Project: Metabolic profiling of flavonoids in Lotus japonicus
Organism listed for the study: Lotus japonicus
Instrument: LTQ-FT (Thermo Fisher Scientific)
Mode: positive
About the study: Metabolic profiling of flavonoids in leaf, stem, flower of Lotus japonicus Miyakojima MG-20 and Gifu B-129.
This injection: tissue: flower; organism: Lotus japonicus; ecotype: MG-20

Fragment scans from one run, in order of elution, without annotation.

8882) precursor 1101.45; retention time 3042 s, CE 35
[357.22,4]
[373.67,4]
[485.48,9]
[535.12,4]
[607.32,5]
[632.31,7]
[647.27,14]
[648.41,7]
[665.29,100]
[666.29,31]
[859.32,7]
[874.76,4]
[892.35,9]
[893.33,8]
[1043.51,21]
[1044.56,12]
[1083.54,27]
[1084.60,6]

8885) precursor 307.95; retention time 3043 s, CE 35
[174.98,11]
[176.05,1]
[180.11,3]
[202.01,35]
[203.16,3]
[208.07,9]
[209.07,12]
[210.25,2]
[216.18,3]
[222.98,2]
[238.01,3]
[244.07,96]
[245.06,24]
[246.08,1]
[265.91,66]
[266.91,7]
[280.06,100]
[281.16,11]

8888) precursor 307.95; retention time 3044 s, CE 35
[174.87,7]
[176.09,1]
[180.12,5]
[202.07,29]
[203.03,2]
[208.16,7]
[209.12,12]
[216.07,2]
[221.05,2]
[223.00,2]
[238.02,3]
[243.99,100]
[245.02,27]
[245.97,3]
[265.91,61]
[266.91,9]
[280.02,94]
[281.05,12]

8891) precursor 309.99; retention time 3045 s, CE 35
[175.05,5]
[177.03,8]
[196.97,5]
[201.93,12]
[203.94,27]
[209.10,10]
[210.25,5]
[211.16,5]
[244.08,41]
[245.10,25]
[246.05,72]
[247.04,21]
[267.04,11]
[268.02,70]
[268.91,9]
[281.14,16]
[282.03,100]
[283.15,15]

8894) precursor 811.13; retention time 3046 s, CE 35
[308.19,3]
[456.28,2]
[666.13,11]
[667.09,3]
[680.19,45]
[681.21,8]
[722.69,11]
[723.60,3]
[728.14,5]
[736.58,100]
[737.52,21]
[787.86,11]
[788.60,10]
[789.61,2]
[793.24,7]
[794.11,3]
[801.36,2]
[802.02,2]

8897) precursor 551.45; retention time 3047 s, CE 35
[185.13,4]
[210.23,11]
[211.20,6]
[243.10,3]
[324.17,100]
[325.29,13]
[389.85,5]
[437.45,4]
[438.31,16]
[446.23,3]
[469.10,2]
[470.41,2]
[485.83,2]
[494.79,13]
[495.47,10]
[500.12,4]
[536.18,2]
[542.45,9]

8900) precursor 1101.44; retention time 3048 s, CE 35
[339.24,4]
[485.26,12]
[486.25,10]
[607.30,11]
[632.15,4]
[647.29,22]
[648.42,8]
[665.25,100]
[666.34,30]
[745.33,4]
[834.31,4]
[891.46,5]
[892.36,20]
[893.50,5]
[1043.37,43]
[1044.47,10]
[1083.52,22]
[1084.56,10]

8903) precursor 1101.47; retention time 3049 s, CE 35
[339.19,5]
[485.33,10]
[486.27,10]
[607.30,8]
[632.39,5]
[647.27,21]
[648.42,7]
[665.27,100]
[666.32,26]
[745.28,3]
[834.36,5]
[891.54,5]
[892.36,13]
[988.46,3]
[1043.44,34]
[1044.54,6]
[1083.54,22]
[1084.54,9]

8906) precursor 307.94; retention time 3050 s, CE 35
[175.03,13]
[176.00,1]
[179.98,3]
[201.92,30]
[203.11,3]
[208.17,6]
[209.08,10]
[215.86,1]
[223.05,2]
[237.86,3]
[244.02,92]
[245.08,20]
[246.15,2]
[265.91,64]
[266.99,10]
[267.91,1]
[280.00,100]
[281.08,12]

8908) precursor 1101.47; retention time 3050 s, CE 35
[339.21,4]
[485.30,12]
[486.22,8]
[504.22,4]
[607.28,10]
[647.28,20]
[648.31,7]
[665.26,100]
[666.31,18]
[745.22,4]
[834.33,4]
[859.39,4]
[891.55,6]
[892.43,13]
[1043.37,39]
[1044.44,6]
[1083.58,20]
[1084.55,9]

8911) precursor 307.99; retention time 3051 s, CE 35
[106.05,2]
[175.02,11]
[180.04,4]
[201.99,29]
[203.20,2]
[208.04,8]
[209.13,12]
[210.23,1]
[216.08,2]
[223.01,2]
[238.05,3]
[244.01,91]
[245.01,24]
[246.07,2]
[265.88,67]
[266.97,10]
[280.01,100]
[281.13,11]

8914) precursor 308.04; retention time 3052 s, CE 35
[175.07,11]
[180.00,5]
[202.05,28]
[203.10,3]
[208.14,9]
[209.19,9]
[210.19,2]
[216.02,3]
[223.07,2]
[237.97,3]
[244.06,90]
[245.06,30]
[246.17,2]
[265.87,63]
[266.82,14]
[267.82,2]
[280.02,100]
[281.04,14]

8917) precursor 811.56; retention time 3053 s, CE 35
[308.37,2]
[437.95,4]
[555.23,2]
[665.82,5]
[666.49,5]
[680.09,36]
[681.00,11]
[722.69,9]
[723.43,3]
[727.48,3]
[728.46,3]
[736.59,100]
[737.54,21]
[787.78,11]
[788.48,12]
[793.17,6]
[794.05,3]
[801.90,14]

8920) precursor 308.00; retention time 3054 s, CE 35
[174.92,14]
[180.14,5]
[201.93,30]
[203.05,2]
[208.13,9]
[209.07,10]
[210.04,1]
[216.14,3]
[222.96,2]
[238.11,3]
[240.07,2]
[244.02,100]
[245.09,26]
[246.01,2]
[265.92,69]
[266.93,15]
[279.98,99]
[281.07,12]

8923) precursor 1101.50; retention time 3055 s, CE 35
[485.30,13]
[486.31,9]
[504.17,4]
[607.34,6]
[647.33,30]
[648.37,7]
[665.21,100]
[666.26,37]
[834.31,14]
[859.29,6]
[873.83,4]
[892.14,16]
[893.31,9]
[1039.19,5]
[1043.36,35]
[1044.31,24]
[1083.48,22]
[1084.44,25]

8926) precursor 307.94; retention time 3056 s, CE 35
[175.03,10]
[180.14,5]
[202.02,31]
[203.05,4]
[208.12,8]
[209.13,9]
[210.05,2]
[216.10,3]
[222.92,3]
[237.99,4]
[244.08,100]
[245.09,23]
[246.10,2]
[265.92,62]
[266.87,14]
[267.87,2]
[280.03,99]
[281.14,10]

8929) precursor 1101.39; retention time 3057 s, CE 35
[339.27,5]
[485.34,11]
[486.25,9]
[504.28,5]
[607.30,8]
[632.36,4]
[647.29,25]
[648.38,6]
[665.28,100]
[666.23,16]
[745.28,4]
[834.27,7]
[891.48,5]
[892.35,16]
[1043.41,41]
[1044.35,5]
[1083.57,22]
[1084.57,10]

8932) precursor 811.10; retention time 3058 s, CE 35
[308.21,5]
[438.02,9]
[456.29,4]
[665.90,14]
[666.72,9]
[679.80,43]
[680.47,35]
[681.49,6]
[722.45,10]
[723.25,15]
[727.62,5]
[736.37,85]
[737.07,100]
[738.08,11]
[788.19,12]
[789.10,8]
[794.02,8]
[801.68,8]

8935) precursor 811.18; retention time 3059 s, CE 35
[308.33,3]
[438.02,6]
[666.07,8]
[679.80,22]
[680.50,23]
[681.62,3]
[722.64,10]
[723.46,3]
[727.66,4]
[736.61,100]
[737.52,21]
[788.05,15]
[789.06,6]
[792.79,2]
[793.64,6]
[794.38,2]
[801.68,6]
[802.57,2]

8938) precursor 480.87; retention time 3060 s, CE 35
[438.03,33]
[439.21,20]
[439.98,100]
[441.06,16]
[454.99,1]
[455.62,5]
[456.77,4]
[457.55,16]
[458.50,1]

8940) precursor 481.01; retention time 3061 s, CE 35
[438.11,3]
[439.04,11]
[440.04,100]
[441.04,17]
[456.43,4]
[457.52,15]
[458.61,3]

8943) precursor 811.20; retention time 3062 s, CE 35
[308.27,3]
[438.01,8]
[456.14,5]
[538.43,3]
[666.03,16]
[667.02,4]
[680.10,78]
[681.08,15]
[722.62,17]
[723.41,3]
[727.70,8]
[728.48,3]
[736.40,100]
[737.08,99]
[788.07,31]
[789.01,9]
[793.22,13]
[801.77,12]

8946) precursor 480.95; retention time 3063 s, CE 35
[438.04,30]
[439.04,11]
[440.02,100]
[441.06,15]
[454.78,1]
[455.63,4]
[456.93,7]
[457.66,13]
[458.81,2]

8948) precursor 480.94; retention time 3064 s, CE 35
[438.10,56]
[439.06,11]
[440.04,100]
[440.99,12]
[454.61,1]
[455.60,9]
[456.86,4]
[457.62,11]
[458.63,2]

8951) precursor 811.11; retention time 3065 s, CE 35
[308.40,4]
[456.40,4]
[538.51,3]
[665.93,10]
[666.73,11]
[680.01,47]
[680.74,43]
[722.77,19]
[723.73,4]
[727.81,7]
[728.80,4]
[736.49,100]
[737.17,90]
[788.17,25]
[789.09,7]
[793.23,12]
[794.19,6]
[802.05,3]

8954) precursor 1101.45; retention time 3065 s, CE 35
[339.18,5]
[485.28,13]
[486.25,9]
[504.30,4]
[607.27,9]
[647.29,23]
[648.37,5]
[665.27,100]
[666.26,18]
[745.30,4]
[834.40,5]
[859.27,5]
[891.39,5]
[892.34,14]
[1043.33,37]
[1044.34,4]
[1083.54,23]
[1084.59,10]

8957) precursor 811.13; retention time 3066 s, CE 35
[308.24,2]
[437.93,7]
[456.06,3]
[538.37,2]
[665.81,6]
[666.56,7]
[680.09,39]
[681.11,8]
[722.60,12]
[723.46,3]
[727.69,4]
[736.58,100]
[737.56,21]
[788.12,18]
[789.10,5]
[793.16,6]
[793.99,3]
[802.07,5]

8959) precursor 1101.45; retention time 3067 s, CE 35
[339.09,5]
[485.36,14]
[486.26,8]
[607.22,7]
[632.32,6]
[647.30,21]
[648.29,6]
[665.25,100]
[666.25,28]
[745.34,3]
[859.44,6]
[891.70,7]
[892.42,11]
[893.40,4]
[1043.39,40]
[1044.54,9]
[1083.49,25]
[1084.63,12]

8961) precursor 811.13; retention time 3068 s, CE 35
[308.19,2]
[438.08,5]
[538.27,2]
[666.12,9]
[679.80,23]
[680.56,27]
[681.51,3]
[722.69,10]
[723.47,2]
[728.07,4]
[736.61,100]
[737.43,14]
[738.10,6]
[788.16,19]
[789.27,6]
[793.22,8]
[794.08,4]
[801.81,5]

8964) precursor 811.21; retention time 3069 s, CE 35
[308.23,2]
[438.13,5]
[456.23,2]
[538.39,2]
[555.34,2]
[665.78,5]
[666.39,6]
[680.08,47]
[680.98,12]
[722.51,11]
[723.52,4]
[727.66,4]
[736.55,100]
[737.47,27]
[788.14,18]
[788.96,4]
[793.51,10]
[801.74,6]
